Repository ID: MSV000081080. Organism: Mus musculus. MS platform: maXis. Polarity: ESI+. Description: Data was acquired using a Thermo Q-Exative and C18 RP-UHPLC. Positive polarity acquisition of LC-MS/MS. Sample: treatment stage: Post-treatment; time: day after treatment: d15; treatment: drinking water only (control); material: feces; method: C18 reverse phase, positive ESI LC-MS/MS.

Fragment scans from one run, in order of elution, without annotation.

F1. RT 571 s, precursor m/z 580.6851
580.6828 100
563.3396 3
554.3311 2
505.3016 2
447.2661 3
419.2338 2
405.2198 2
402.7286 2
389.2249 3
375.2140 2
366.2118 1
351.2033 2
342.1983 3
313.1789 1
273.1970 2
271.1327 2
215.1296 2
197.0996 2
157.1147 2
117.0818 4
108.0776 2

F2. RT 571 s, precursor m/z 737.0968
737.0972 100
725.4133 1
689.0583 1
688.7333 1
688.3948 1
653.3710 1
521.2917 1
507.2733 1
468.2618 1
454.2552 1
449.2402 1
447.2506 2
425.2311 1
419.2292 1
410.2241 1
403.2155 2
396.2068 2
393.1784 1
391.2006 1
359.1905 1
347.1736 1
177.1017 1
175.1173 1
151.0748 1
133.0754 1
117.0809 2
115.0662 1
99.0701 1

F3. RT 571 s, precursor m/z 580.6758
580.6762 100
561.3281 2
477.2677 3
463.2470 2
447.2580 3
433.2418 2
424.7379 2
424.2423 2
419.2289 2
409.2298 2
395.2198 2
389.2244 2
371.2077 2
361.1927 2
313.1747 2
175.1170 3
117.0846 2

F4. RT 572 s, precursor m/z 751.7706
751.7713 100
749.9374 1
749.4475 2
748.4033 1
739.4237 2
708.0845 3
707.7418 2
707.4178 2
705.0568 2
697.7326 2
697.3974 1
675.7111 1
659.0592 2
607.3615 1
563.3050 1
476.2543 1
461.2499 1
417.2306 2
402.2122 2
375.2117 1
361.1883 1
350.1816 1
331.1816 2
188.0875 1
177.0975 3
144.0621 2
133.0753 2
117.0827 2

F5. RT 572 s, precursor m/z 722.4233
722.4222 100
720.3931 2
719.4040 2
674.0604 2
673.7303 1
673.3806 1
535.3008 1
534.2922 1
512.7895 1
497.2841 1
490.2813 1
483.2613 1
463.2473 1
447.2531 1
439.2356 1
435.2192 2
419.2282 1
389.2126 1
377.1847 1
363.1629 1
361.1938 1
197.1004 2
177.0999 1
175.1210 1
151.0722 1
117.0826 1
115.0659 2

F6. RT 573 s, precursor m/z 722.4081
722.4085 100
720.6797 1
719.7147 1
709.3991 1
673.7137 1
667.3544 1
653.3348 1
651.3685 1
637.3499 1
623.3427 1
563.3116 1
537.2704 1
498.2403 1
477.2494 1
461.7452 1
410.2200 1
396.1998 1
393.1701 1
391.1923 1
388.2022 1
363.1632 1
361.1809 1
319.1386 1
175.1156 1
151.0711 1
117.0789 1
115.0635 1
99.0711 1

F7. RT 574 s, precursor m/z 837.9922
837.9947 100
836.4872 1
815.7953 1
815.4610 1
815.1275 2
814.7887 3
737.4257 2
722.0737 1
679.4036 1
665.3724 1
621.3621 1
607.3474 1
563.3241 1
505.2885 2
467.2613 1
447.2528 2
433.2396 1
389.2125 2
313.1660 1
244.1464 1
206.1227 1
186.1060 1
179.0989 1
175.1157 1
159.1234 1
157.1091 1
117.0809 1
115.0635 1

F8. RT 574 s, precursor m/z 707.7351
707.7338 100
706.0480 1
705.0435 1
704.7065 2
697.3768 1
695.3842 1
688.7208 1
688.0555 1
659.3781 2
659.0322 2
658.7065 2
595.3113 1
519.2900 1
507.2643 1
493.2549 1
463.2405 2
439.2325 1
405.2100 1
388.2064 1
363.1629 1
333.1547 1
319.1425 1
173.0841 1
147.0879 1
133.0724 1
117.0786 2
115.0636 1
99.0705 1

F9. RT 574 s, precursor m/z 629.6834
629.6830 100
628.0807 4
627.8314 4
621.3445 2
609.3100 1
565.2902 1
563.3123 1
521.2712 2
507.2530 2
505.2792 1
497.2634 1
449.2224 1
447.2426 2
435.2052 1
433.2275 1
417.2146 1
410.2134 1
409.2210 1
391.1886 2
389.2058 2
375.1972 1
261.1028 1
186.1041 1
175.1137 1
157.1028 1
117.0777 2
87.0350 1

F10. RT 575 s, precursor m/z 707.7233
707.7226 100
705.0338 1
688.7045 1
681.3619 1
659.0395 1
652.3533 1
651.3579 1
593.3208 1
511.2741 1
463.2352 1
461.2336 1
454.2291 1
453.2420 1
446.2349 1
432.2176 1
405.2029 1
391.1829 1
377.1773 1
349.1469 1
305.1148 1
175.1127 1
99.0687 1
89.0502 1

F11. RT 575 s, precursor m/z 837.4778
837.4790 100
815.4470 1
815.1042 1
814.7781 1
814.7621 1
785.4256 1
781.4370 1
737.4218 1
723.4104 1
679.3860 1
665.3637 1
621.3457 1
608.3415 1
607.3329 1
563.3125 1
549.3019 1
505.2762 2
491.2637 1
447.2404 2
389.2070 2
375.1916 1
317.1577 1
255.1259 1
233.1492 1
219.1342 1
186.1032 1
117.0787 1
87.0335 1

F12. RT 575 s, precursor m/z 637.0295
634.6766 36
615.0067 66
577.3109 42
563.3110 35
505.2788 64
490.7623 57
490.2553 47
461.2400 49
447.2430 100
435.2049 57
432.7259 49
432.2222 64
410.2177 38
409.2166 43
403.2020 62
389.2059 97
377.1709 78
374.1829 39
373.1793 35
319.1350 48
255.1278 54
186.1012 40
177.0922 33
157.1028 40
151.0686 52
133.0695 44
117.0776 65
115.0634 39

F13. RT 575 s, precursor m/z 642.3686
639.6864 52
639.3447 66
639.0129 100
621.3470 57
609.3121 36
563.3161 43
548.7983 30
519.2744 31
505.2759 60
490.7564 40
467.2597 26
461.7421 38
461.2408 27
448.2458 38
447.2405 81
432.2195 43
429.2298 26
409.7200 32
389.2081 62
377.1717 39
374.1891 26
345.1645 29
177.0972 26
175.1135 26
117.0775 33
115.0608 33
89.0489 28

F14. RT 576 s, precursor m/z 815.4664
815.4667 100
795.4467 1
771.4163 1
771.0918 1
770.7531 1
738.4199 1
737.4238 1
707.7247 1
680.3793 1
679.3823 2
621.3480 1
564.3115 1
563.3098 3
505.2756 2
503.2582 1
447.2428 2
390.2057 1
389.2089 2
371.1987 1
273.1634 1
244.1405 1
235.1339 1
206.1151 1
186.1022 1
175.1162 1
117.0776 1
115.0636 1
99.0683 1

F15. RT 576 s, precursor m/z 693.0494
693.0490 100
690.8932 1
690.3781 2
690.0205 1
676.1045 1
667.3456 1
644.6854 2
644.0218 2
535.2834 1
521.2693 1
468.2422 1
463.2321 1
461.2348 1
447.2404 2
439.2242 1
419.2173 1
417.2082 1
405.1998 1
403.1914 1
391.1846 1
361.1830 1
347.1645 1
197.0902 1
177.0923 2
175.1125 1
133.0712 1
117.0769 2

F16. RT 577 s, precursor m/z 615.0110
615.0078 100
563.3091 2
549.2921 2
533.2842 2
507.2641 2
505.2741 3
504.2733 2
475.2504 2
447.2399 4
429.2259 2
417.2113 2
392.1907 2
391.1831 3
389.2055 3
375.1893 2
361.1780 2
351.1831 2
347.1600 2
313.1631 2
177.0933 2
175.1138 3
133.0712 2
117.0785 3
115.0615 3
108.0731 2
87.0355 2

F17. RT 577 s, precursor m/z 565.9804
565.9805 100
562.0013 3
561.3025 2
549.6619 3
540.6208 3
533.8755 3
505.2710 4
491.2590 3
490.2632 4
447.2427 5
440.2297 3
390.2075 4
389.2111 3
331.1686 3
284.7813 3
196.8302 3
158.9444 4
117.0797 3
90.9672 4
81.0635 2
48.9570 2

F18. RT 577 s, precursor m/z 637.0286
634.6972 26
621.3426 32
615.0107 44
614.6702 69
563.3136 32
554.3004 26
549.2935 25
548.2939 25
506.2727 25
467.2505 25
461.2355 34
447.2411 58
438.2329 29
433.2252 25
432.2151 47
431.2181 29
403.6983 32
403.1994 31
389.2073 100
377.1716 33
374.6854 26
374.1864 36
371.1978 30
345.6626 26
319.1346 44
175.1132 36
133.0706 40
117.0790 54

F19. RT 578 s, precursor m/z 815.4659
815.4674 100
795.4512 1
771.4224 1
771.0848 1
770.7500 1
738.4218 1
737.4158 1
680.3843 1
679.3839 1
621.3448 1
564.3142 1
563.3091 2
505.2757 2
448.2386 1
447.2382 2
389.2050 2
331.1689 1
233.1462 1
186.1041 1
175.1130 1
157.0849 1
117.0779 2

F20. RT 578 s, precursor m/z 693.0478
693.0477 100
690.9028 1
690.6990 1
690.3687 2
653.3345 1
535.2833 1
505.2719 1
497.7575 1
475.2491 1
461.2414 1
453.2335 1
452.2317 1
451.1976 1
449.2278 1
447.2379 1
433.2296 1
405.1944 1
391.1824 1
381.1897 1
377.1699 1
361.1824 1
177.0940 1
175.1136 1
157.1065 1
151.0688 1
133.0719 2
117.0776 1
99.0681 1

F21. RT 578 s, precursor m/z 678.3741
678.3740 100
676.6244 1
676.3600 1
676.1015 1
675.8624 1
675.6883 2
675.6045 2
675.3516 2
673.7092 1
651.3508 1
637.3394 1
630.0145 2
629.6766 1
609.3140 1
593.3139 1
535.2910 1
505.2768 2
475.2454 1
453.2377 1
449.2195 2
446.2362 2
419.2082 1
391.1847 1
389.2037 2
333.1454 1
177.0953 2
157.1074 1
117.0791 1

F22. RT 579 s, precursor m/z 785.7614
785.7615 100
783.4083 2
782.7595 2
741.3986 2
739.4029 1
737.4114 2
737.0637 2
736.7396 2
731.7419 2
722.3792 2
708.0691 1
707.3942 2
643.3439 2
621.3616 2
521.2778 2
520.7654 1
513.2469 2
482.2346 1
476.2425 2
432.2227 2
426.2005 2
405.1995 2
391.1858 2
381.1903 1
173.0804 2
144.0624 1
133.0730 1
99.0663 2

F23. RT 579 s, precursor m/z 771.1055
771.1070 100
725.3998 1
724.4064 1
723.4077 1
723.0685 1
722.4108 1
722.0732 1
692.7243 1
681.3728 1
678.3939 1
667.3589 1
623.3448 1
542.2973 2
498.7566 1
468.2541 1
461.2403 2
451.2148 1
440.2358 1
433.2277 1
419.2255 1
393.1779 1
349.1448 1
337.1782 1
177.0932 1
166.0776 1
157.1080 2
133.0727 2
99.0707 1

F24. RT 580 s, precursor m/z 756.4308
756.4301 100
754.4098 1
753.4188 1
741.4094 1
708.4053 1
708.0703 2
707.7339 2
707.3993 3
693.0545 1
681.3829 2
678.3997 1
653.3484 1
651.3715 1
623.3376 1
526.2946 1
504.2791 1
461.2392 2
449.2252 2
432.2271 2
418.7117 1
377.1823 1
349.1530 1
345.1714 1
233.1536 1
157.1095 2
133.0739 1
117.0817 2
99.0711 1

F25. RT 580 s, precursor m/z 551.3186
551.3177 100
505.2923 6
503.2724 3
448.2498 3
447.2450 9
415.2788 5
389.2156 3
380.7168 3
380.2031 3
371.2010 4
351.6935 5
351.2540 3
331.1812 3
322.1742 3
313.1702 3
273.1451 5
157.1077 3
142.9305 3
108.0757 3
87.0366 3

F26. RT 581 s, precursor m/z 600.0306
600.0299 100
593.3448 2
535.3106 1
511.3004 1
506.3017 1
505.3027 3
467.2852 1
453.2591 2
448.2691 1
447.2621 2
445.2501 2
424.2419 1
409.2429 1
405.2158 1
395.2303 2
389.2260 2
380.2175 1
361.1973 2
347.1786 1
313.1808 1
303.1580 1
255.1449 1
175.1212 2
117.0832 3

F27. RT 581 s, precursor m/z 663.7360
663.7341 100
609.3421 1
607.3810 1
535.3101 1
519.3038 1
505.2950 1
504.2938 1
491.2809 1
477.2741 1
463.2607 1
449.2434 1
447.2616 2
435.2275 1
433.2414 2
419.2398 1
405.2216 2
395.2315 1
389.2258 1
388.2166 2
374.1994 1
347.1786 1
175.1243 1
157.1125 1
133.0775 1
117.0823 2
108.0788 1
89.0549 1

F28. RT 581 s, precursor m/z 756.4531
756.4532 100
753.7571 1
753.4377 1
739.4401 1
711.4081 1
708.4207 2
708.0906 2
707.7557 1
697.3874 1
695.4130 2
563.3215 1
534.3013 1
476.2561 2
468.2808 1
461.2741 1
439.2474 1
425.2358 1
419.2351 1
393.1851 1
349.1629 1
194.1060 2
177.1020 2
175.1248 1
133.0797 2
117.0840 1
99.0729 1
97.0600 1
87.0385 2

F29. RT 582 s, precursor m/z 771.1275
771.1280 100
769.4686 2
768.9775 2
768.7122 3
757.4184 2
727.7726 2
727.4233 4
727.0923 5
726.7711 4
724.4266 2
717.0779 2
679.4114 2
678.4052 2
651.3887 2
584.3350 2
549.3027 2
513.2745 2
507.2826 2
469.2516 2
468.2532 2
465.2463 2
447.2385 2
419.2326 2
209.1103 2
188.0899 2
177.1006 2
144.0684 3
99.0766 2

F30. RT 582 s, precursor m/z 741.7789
741.7785 100
738.7570 2
728.4083 1
694.0864 1
693.7508 1
693.4187 2
693.0891 2
692.7461 2
687.7458 2
653.3697 1
593.3453 1
512.3052 1
476.2693 1
463.2615 1
461.2625 1
447.2519 2
439.2535 2
435.2302 1
410.2341 1
396.2123 2
382.2116 1
374.1985 1
367.1882 1
347.1804 1
333.1693 1
303.1523 1
177.1000 2
133.0768 1

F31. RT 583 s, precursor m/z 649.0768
649.0757 100
646.3822 1
607.3801 2
579.3533 2
563.3550 1
535.3235 2
526.3182 1
507.2932 2
505.3228 1
493.2675 1
477.2804 1
449.2574 1
448.2834 1
438.2602 1
435.2372 1
433.2596 2
419.2528 3
417.2463 2
405.2283 1
395.2371 2
391.2169 1
389.2369 3
343.2007 1
233.1654 1
175.1253 3
117.0862 2
115.0682 1
108.0828 1

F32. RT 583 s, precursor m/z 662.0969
659.0712 34
621.3962 70
607.3673 34
563.3550 45
548.3283 43
519.3160 35
505.3123 57
496.3123 35
493.2802 46
479.2596 31
461.2704 71
460.2795 33
448.2796 51
447.2755 100
432.2492 59
403.2293 40
389.2350 47
331.1972 50
233.1646 35
175.1266 36
157.1160 39
133.0822 44
117.0867 53

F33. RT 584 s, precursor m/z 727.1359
727.1361 100
725.4523 1
724.4315 1
724.1165 1
695.4392 1
679.4330 1
678.7791 1
678.4352 2
663.7661 1
593.3730 1
563.3564 1
512.3226 1
497.3039 1
482.3063 1
477.2962 1
454.2644 1
447.2756 1
410.2465 1
405.2431 1
403.2381 1
396.2245 1
391.2224 1
359.2048 1
333.1823 1
177.1109 1
157.1202 1
133.0847 1
115.0724 1

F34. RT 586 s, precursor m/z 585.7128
585.7131 100
584.1196 1
547.3414 1
518.8335 2
509.3280 1
505.3161 2
491.3132 1
480.3032 2
447.2859 2
438.2784 1
433.2715 1
431.2553 1
409.2661 1
402.2462 2
389.2425 2
375.2221 1
373.2302 1
344.2142 2
313.1931 1
184.8838 2
117.0901 2
79.0661 1

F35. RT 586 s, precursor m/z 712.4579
712.4574 100
710.4720 1
710.2100 1
709.4481 1
695.4403 1
665.4197 1
664.4356 1
664.0922 2
663.7623 1
663.4207 1
651.4145 1
577.3552 1
565.3384 1
493.2916 1
449.2640 1
446.2681 1
439.2656 2
432.2574 1
417.2590 1
410.2402 1
405.2381 1
403.2357 2
391.2233 1
352.2056 1
157.1211 1
133.0825 2
117.0873 2
115.0712 1

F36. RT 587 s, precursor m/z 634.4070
634.4063 100
632.1376 1
631.8854 2
631.6400 2
631.3816 2
579.3550 1
563.3588 1
535.3259 1
505.3214 1
504.3106 1
496.3147 1
491.3072 1
475.7955 1
475.2889 1
463.2756 1
460.2771 1
447.2773 2
438.2723 1
419.2451 1
409.2575 1
405.2346 1
389.2406 2
388.2283 1
359.2082 1
331.1935 1
117.0874 2
108.0808 1
99.0778 1

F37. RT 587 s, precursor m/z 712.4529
712.4532 100
710.4595 2
710.2017 1
709.4537 1
665.4117 1
651.4036 1
490.8040 1
483.2896 1
475.2910 1
468.2807 1
461.2705 1
446.2717 1
432.7622 1
405.2365 1
395.2381 1
389.2363 1
387.2175 1
352.2057 1
351.2050 1
349.1742 1
347.1945 1
197.1084 1
175.1290 1
137.1054 1
133.0834 1
115.0695 1
108.0809 1
99.0771 1

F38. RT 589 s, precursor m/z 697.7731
697.7730 100
695.4289 1
681.4089 1
649.7478 1
649.4113 1
649.0697 2
648.7450 1
623.3762 1
504.3082 1
482.2972 1
475.2823 1
468.2841 1
463.2655 1
453.2710 1
439.2665 1
431.2503 1
419.2460 1
417.2507 1
405.2300 1
402.2452 1
375.2258 1
366.7177 1
366.2086 1
177.1074 1
175.1249 1
133.0810 2
117.0871 1
89.0571 1

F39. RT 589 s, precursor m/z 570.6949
570.6950 100
566.0720 1
563.3535 3
545.3494 1
505.3174 2
487.3037 1
467.8034 1
448.2767 2
447.2778 6
438.7791 1
438.2708 2
430.2680 1
390.2483 1
389.2990 1
389.2347 2
331.1948 2
313.1859 2
271.1385 1
255.1460 1
157.1124 1
139.0672 1
117.0887 1
108.0831 2

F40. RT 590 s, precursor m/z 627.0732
624.4033 49
621.3882 43
563.3550 35
505.3157 55
504.3069 42
487.3090 53
475.7870 44
467.2878 46
447.2746 93
446.2661 87
438.7709 43
438.2736 39
417.2504 81
409.2477 72
389.2384 100
388.2259 55
380.2304 72
371.2250 48
351.2124 49
347.1878 43
331.1939 35
329.1794 35
313.1849 44
233.1639 38
191.1204 39
175.1259 48
133.0810 37
117.0866 51

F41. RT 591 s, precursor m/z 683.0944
683.0942 100
680.4162 1
679.4166 2
651.3970 1
637.3843 1
635.0672 1
634.7328 1
634.4036 1
634.0681 1
609.3522 1
579.3516 1
497.2771 1
491.2978 1
477.2826 2
475.2888 1
419.2407 2
417.2444 1
405.2327 1
395.2330 1
391.2128 1
388.2255 1
377.1974 1
361.2005 1
329.1954 1
313.1851 1
205.1314 1
186.1170 1
117.0854 2

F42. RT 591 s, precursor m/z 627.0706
624.3511 37
563.3499 50
533.8246 36
505.3102 82
504.3051 69
475.2792 43
467.2891 45
447.2738 100
446.7662 37
446.2624 70
438.2675 47
417.7489 40
417.2471 82
408.7383 37
405.2294 71
400.2380 39
390.2357 35
389.2336 92
388.2255 90
380.2310 49
359.2031 55
351.2125 49
347.1901 50
331.1936 51
186.1129 39
151.0879 36
133.0791 61
117.0855 76

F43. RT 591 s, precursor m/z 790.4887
790.4882 100
785.4427 2
746.8031 3
746.4625 3
746.1323 3
742.4573 2
742.1292 3
741.4432 3
739.4585 2
736.7794 2
736.1120 2
726.7896 3
712.4307 2
698.0940 3
697.7584 3
681.4142 2
600.3636 2
570.8392 2
556.8298 2
526.3077 2
513.2973 2
490.2910 3
455.2508 2
454.7599 2
419.2433 2
396.7373 2
382.2136 3
361.2016 2

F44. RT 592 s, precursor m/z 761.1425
761.1432 100
753.4737 1
741.4548 1
713.1100 1
712.7817 2
712.4423 4
712.1127 3
711.4288 1
698.1021 1
697.4182 1
683.4211 1
683.1016 1
682.7641 1
637.3884 1
527.3163 1
526.8145 1
512.3022 2
454.2612 1
425.2445 1
418.7345 1
405.2269 1
396.2304 1
381.2246 1
347.1843 1
333.1750 1
144.0731 1
133.0820 1
117.0852 2

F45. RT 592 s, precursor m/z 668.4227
668.4209 100
649.0718 1
621.3958 1
620.0621 2
619.7258 2
609.3631 1
579.3496 2
554.8740 1
535.3243 1
482.7936 2
477.2806 1
453.2668 1
447.2715 2
433.2602 1
429.2581 1
424.7575 1
424.2544 2
417.2351 1
405.2306 2
395.2345 1
391.2224 1
389.2341 2
333.1767 1
175.1268 3
157.1175 2
117.0878 1
108.0803 1
99.0765 2

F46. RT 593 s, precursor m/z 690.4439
668.4211 94
668.0849 61
653.3882 42
634.3968 46
570.3353 54
541.3201 66
512.3040 47
505.3140 55
483.2867 54
454.2621 79
447.2757 53
438.2721 44
425.7487 48
425.2445 100
409.2477 59
396.2224 84
389.2336 83
380.2299 53
377.1972 45
367.2065 51
363.1839 69
338.1850 43
313.1815 45
305.1453 53
173.0932 70
133.0809 50
117.0864 62
115.0705 45

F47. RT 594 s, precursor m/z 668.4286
668.4282 100
621.3937 1
607.3821 1
505.3186 2
504.3106 1
489.3010 1
477.2912 1
475.2924 1
453.7790 1
453.2825 2
447.2777 2
438.2774 1
433.2639 1
405.2301 2
395.2385 1
389.2367 1
380.2334 1
333.1795 1
233.1684 1
175.1276 1
157.1167 1
133.0826 1
117.0863 2
115.0695 1
108.0844 1
99.0787 1

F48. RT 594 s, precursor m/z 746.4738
746.4750 100
742.8062 1
727.1359 1
709.4490 2
698.7782 1
698.4483 4
698.1079 4
697.7742 3
697.4417 3
637.3945 1
571.3418 1
548.3271 1
519.3111 2
512.3232 1
482.2991 1
463.2750 1
461.2764 1
454.2712 1
432.2550 1
425.2514 1
391.2163 1
388.2330 2
363.1893 1
333.1806 1
305.1466 1
206.1334 1
133.0818 1
117.0885 1

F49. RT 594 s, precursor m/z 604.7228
604.7216 100
601.8790 1
564.3629 1
563.3598 1
550.3375 1
549.3378 1
506.3195 1
505.3170 2
460.2846 1
447.2815 1
433.2635 2
429.2667 1
389.2341 2
375.2217 2
371.2336 1
351.2150 1
331.2008 1
306.1840 1
233.1708 1
137.1006 1
117.0867 2
108.0822 1

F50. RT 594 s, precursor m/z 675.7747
673.4205 57
619.3972 43
577.3527 62
548.3336 49
519.8220 44
519.3146 67
505.3163 51
496.3191 44
490.2988 65
468.2815 43
461.7753 46
461.2752 98
447.2766 80
435.2425 48
433.2634 44
432.2570 98
409.2545 47
403.7388 48
403.2363 100
389.2386 86
380.2344 47
377.2005 66
374.2137 88
345.1940 72
319.1627 77
175.1260 45
133.0823 67
117.0867 74

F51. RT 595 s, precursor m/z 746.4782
746.4782 100
725.4439 1
698.1130 2
697.7790 2
697.4542 2
692.1170 1
668.7574 1
651.4163 1
519.3170 1
512.3163 1
505.3175 1
497.8122 1
483.2900 1
475.2843 1
463.2809 1
454.7690 1
446.2717 1
439.2679 1
435.2492 1
432.2568 1
425.7433 1
425.2543 1
419.2485 1
363.1990 1
357.2188 1
197.1097 1
177.1067 2
117.0878 2
